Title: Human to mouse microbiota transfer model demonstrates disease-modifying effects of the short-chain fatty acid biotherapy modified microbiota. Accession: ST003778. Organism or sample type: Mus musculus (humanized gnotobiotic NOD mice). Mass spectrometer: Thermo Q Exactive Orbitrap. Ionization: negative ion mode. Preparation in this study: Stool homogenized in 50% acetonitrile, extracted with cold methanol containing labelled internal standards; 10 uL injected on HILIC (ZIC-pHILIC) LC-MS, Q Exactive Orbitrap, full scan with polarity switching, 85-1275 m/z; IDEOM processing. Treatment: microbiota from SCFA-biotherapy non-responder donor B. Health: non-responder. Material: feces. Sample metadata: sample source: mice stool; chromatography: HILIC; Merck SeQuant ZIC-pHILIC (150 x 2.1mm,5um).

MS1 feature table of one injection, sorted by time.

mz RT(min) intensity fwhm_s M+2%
333.1342 8.27 2.0e6 19 -
301.0922 8.27 1.4e6 28 -
152.0716 8.27 4.6e5 20 -
186.0411 8.27 3.6e5 27 -
279.0878 8.27 2.7e5 6 -
321.1452 8.29 4.3e5 21 -
158.1185 8.29 3.7e5 8 -
145.0141 8.30 2.3e6 15 -
134.0660 8.30 3.4e5 21 -
331.0827 8.30 3.3e5 15 -
347.1260 8.30 3.2e5 6 -
677.4964 8.30 2.6e5 7 -
201.0879 8.32 7.2e5 45 -
258.9610 8.32 5.6e5 14 -
158.0458 8.32 5.3e5 37 -
260.9590 8.32 5.1e5 13 -
163.0069 8.32 4.2e5 12 -
109.0293 8.32 4.1e5 22 -
234.0771 8.32 4.0e5 53 -
127.0036 8.32 3.9e5 12 -
162.0230 8.32 3.8e5 26 -
503.2472 8.32 3.2e5 6 -
168.0302 8.32 2.9e5 25 -
87.0085 8.33 2.4e6 18 -
202.0719 8.33 1.7e6 71 -
217.0910 8.33 7.0e5 32 -
358.1213 8.33 4.3e5 16 -
317.1352 8.33 4.1e5 16 -
327.1080 8.33 3.9e5 16 -
350.1835 8.33 3.4e5 14 -
248.1142 8.33 2.9e5 23 -
126.0672 8.35 5.5e5 11 -
161.0346 8.35 4.4e5 7 -
308.1258 8.35 3.0e5 7 -
161.0584 8.36 5.1e5 7 -
300.0723 8.36 4.9e5 34 -
379.1745 8.36 4.4e5 39 -
185.6033 8.36 4.0e5 13 -
357.1186 8.38 2.3e6 16 -
141.0193 8.38 1.4e6 15 -
